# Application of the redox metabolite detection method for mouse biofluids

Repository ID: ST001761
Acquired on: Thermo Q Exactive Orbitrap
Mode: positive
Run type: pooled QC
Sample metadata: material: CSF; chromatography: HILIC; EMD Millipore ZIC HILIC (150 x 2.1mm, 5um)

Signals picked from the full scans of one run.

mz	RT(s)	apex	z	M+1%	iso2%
262.003	485	3.0e4	-	-	-
193.002	485	2.8e4	-	-	-
159.149	485	2.5e4	-	-	-
711.069	486	1.0e5	-	-	-
715.063	486	1.0e5	-	-	-
317.032	486	1.0e5	-	-	-
295.050	486	8.0e4	-	-	-
284.981	486	7.5e4	-	-	-
340.047	486	6.4e4	-	-	-
717.060	486	5.7e4	-	-	-
216.018	486	5.1e4	-	-	-
177.043	486	4.0e4	-	-	-
342.043	486	3.9e4	-	-	-
499.056	486	3.0e4	-	-	-
302.052	486	3.0e4	-	-	-
185.117	486	2.6e4	-	-	-
196.982	486	2.5e4	-	-	-
297.039	486	2.5e4	-	-	-
760.218	486	2.1e4	-	-	-
338.050	488	9.7e4	-	-	-
171.064	488	9.2e4	-	-	-
279.118	488	9.0e4	-	-	-
174.063	488	8.4e4	-	-	-
333.010	488	8.0e4	-	-	-
326.125	488	8.0e4	-	-	-
325.031	488	7.4e4	-	-	-
319.005	488	7.2e4	-	-	-
709.071	488	6.9e4	-	-	-
352.054	488	5.9e4	-	-	-
255.118	488	5.8e4	-	-	-
446.053	488	4.9e4	-	-	-
247.057	488	4.8e4	-	-	-
594.030	488	4.4e4	-	-	-
197.089	488	4.3e4	-	-	-
336.053	488	4.2e4	-	-	-
191.111	488	4.1e4	-	-	-
179.040	488	4.1e4	-	-	-
297.097	488	3.8e4	-	-	-
115.957	488	3.4e4	-	-	-
257.044	488	3.4e4	-	-	-
138.091	488	2.8e4	-	-	-
170.129	488	2.7e4	-	-	-
200.040	488	2.6e4	-	-	-
214.071	488	2.4e4	-	-	-
109.101	488	2.4e4	-	-	-
222.112	488	2.2e4	-	-	-
475.052	488	2.2e4	-	-	-
570.954	489	7.6e4	-	-	-
311.028	489	6.2e4	-	-	-
580.322	489	5.0e4	-	-	-
186.160	489	4.9e4	-	-	-
567.994	489	3.7e4	-	-	-
169.133	489	3.4e4	-	-	-
210.023	489	3.1e4	-	-	-
533.387	489	2.8e4	-	-	-
142.134	489	2.3e4	-	-	-
203.103	489	2.2e4	-	-	-
203.139	491	8.0e4	-	-	-
339.027	491	6.9e4	-	-	-
259.092	491	5.3e4	-	-	-
257.076	491	4.6e4	-	-	-
159.157	491	2.5e4	-	-	-
592.936	491	2.3e4	-	-	-
567.002	492	7.1e4	-	-	-
394.033	492	5.3e4	-	-	-
168.077	492	4.1e4	-	-	-
556.441	492	3.8e4	-	-	-
372.038	492	2.6e4	-	-	-
759.219	492	2.4e4	-	-	-
388.016	492	2.2e4	-	-	-
227.200	492	2.1e4	-	-	-
203.015	494	1.9e4	-	-	-
238.967	495	2.7e4	-	-	-
127.112	495	2.6e4	-	-	-
189.985	497	7.7e4	-	-	-
449.038	497	3.9e4	-	-	-
185.159	497	2.8e4	-	-	-
172.141	497	2.2e4	-	-	-
405.299	497	2.1e4	-	-	-
183.138	497	2.1e4	-	-	-
276.144	498	9.2e4	-	-	-
300.165	498	3.9e4	-	-	-
319.077	498	3.7e4	-	-	-
293.063	498	3.0e4	-	-	-
309.041	498	2.5e4	-	-	-
196.105	498	2.0e4	-	-	-
214.253	498	1.9e4	-	-	-
190.993	500	2.1e4	-	-	-
180.159	500	1.8e4	-	-	-
139.018	501	1.0e5	-	-	-
250.051	501	8.3e4	-	-	-
183.162	501	7.1e4	-	-	-
250.092	501	6.6e4	-	-	-
154.134	501	4.0e4	-	-	-
277.179	501	3.5e4	-	-	-
208.190	501	3.1e4	-	-	-
225.196	501	2.9e4	-	-	-
72.081	501	2.6e4	-	-	-
112.039	501	2.6e4	-	-	-
476.321	501	2.5e4	-	-	-
189.148	501	2.4e4	-	-	-
183.102	501	2.3e4	-	-	-
277.237	501	2.3e4	-	-	-
151.075	501	1.9e4	-	-	-
205.137	501	1.8e4	-	-	-
251.988	503	4.5e4	-	-	-
450.023	503	4.1e4	-	-	-
293.097	503	3.3e4	-	-	-
117.139	503	3.2e4	-	-	-
520.435	503	2.8e4	-	-	-
252.009	503	2.8e4	-	-	-
122.096	503	2.7e4	-	-	-
293.972	503	2.1e4	-	-	-
180.102	503	2.0e4	-	-	-
148.097	503	1.9e4	-	-	-
164.128	503	1.7e4	-	-	-
193.159	503	1.7e4	-	-	-
262.128	504	5.0e4	-	-	-
577.413	504	3.0e4	-	-	-
406.131	504	3.0e4	-	-	-
195.138	504	2.3e4	-	-	-
143.081	504	1.9e4	-	-	-
124.041	506	2.6e4	-	-	-
116.107	506	2.3e4	-	-	-
312.362	506	2.2e4	-	-	-
686.200	506	2.1e4	-	-	-
218.987	506	2.0e4	-	-	-
143.040	507	3.0e4	-	-	-
280.162	507	2.4e4	-	-	-
236.113	507	2.3e4	-	-	-
364.341	507	2.3e4	-	-	-
142.086	507	2.1e4	-	-	-
360.977	507	2.0e4	-	-	-
425.287	507	1.7e4	-	-	-
164.067	509	8.9e4	-	-	-
372.065	509	3.6e4	-	-	-
169.086	509	2.4e4	-	-	-
128.953	510	7.2e4	-	-	-
233.063	510	4.5e4	-	-	-
279.047	510	3.0e4	-	-	-
291.253	510	2.6e4	-	-	-
220.019	510	2.3e4	-	-	-
293.174	510	2.3e4	-	-	-
278.247	510	2.2e4	-	-	-
159.100	510	2.0e4	-	-	-
99.055	510	1.9e4	-	-	-
317.149	510	1.7e4	-	-	-
248.112	512	7.4e4	-	-	-
204.069	512	5.2e4	-	-	-
314.084	512	3.8e4	-	-	-
241.129	512	3.8e4	-	-	-
197.154	512	2.7e4	-	-	-
125.038	512	2.6e4	-	-	-
170.129	512	2.2e4	-	-	-
457.157	513	3.3e4	-	-	-
174.087	513	3.2e4	-	-	-
247.030	513	3.0e4	-	-	-
131.118	513	2.7e4	-	-	-
408.368	513	2.3e4	-	-	-
471.104	513	2.2e4	-	-	-
557.246	515	3.9e4	-	-	-
75.093	515	2.8e4	-	-	-
234.047	515	2.5e4	-	-	-
198.112	515	2.3e4	-	-	-
521.381	516	8.9e4	1	34	-
185.056	516	8.9e4	-	-	-
255.008	516	8.6e4	-	-	-
261.120	516	7.6e4	-	-	-
248.016	516	7.1e4	-	-	-
231.058	516	4.4e4	-	-	-
229.043	516	3.7e4	-	-	-
100.024	516	2.5e4	-	-	-
167.045	516	2.4e4	-	-	-
477.397	516	2.3e4	-	-	-
241.022	516	2.2e4	-	-	-
452.394	516	2.1e4	-	-	-
230.006	518	8.2e4	-	-	-
255.058	518	4.7e4	-	-	-
164.029	518	3.8e4	-	-	-
494.353	518	3.5e4	-	-	-
374.062	518	3.5e4	-	-	-
301.074	518	3.2e4	-	-	-
111.117	518	3.0e4	-	-	-
230.175	518	2.8e4	-	-	-
168.138	518	2.6e4	-	-	-
247.140	518	2.6e4	-	-	-
249.108	518	2.4e4	-	-	-
165.001	518	2.3e4	-	-	-
128.071	518	2.2e4	-	-	-
91.054	518	2.2e4	-	-	-
115.075	518	2.2e4	-	-	-
234.148	518	2.0e4	-	-	-
256.175	518	2.0e4	-	-	-
354.076	519	8.6e4	-	-	-
233.076	519	6.4e4	-	-	-
549.412	519	3.3e4	-	-	-
196.980	519	3.2e4	-	-	-
157.122	519	2.8e4	-	-	-
185.153	519	2.8e4	-	-	-
191.102	521	7.1e4	-	-	-
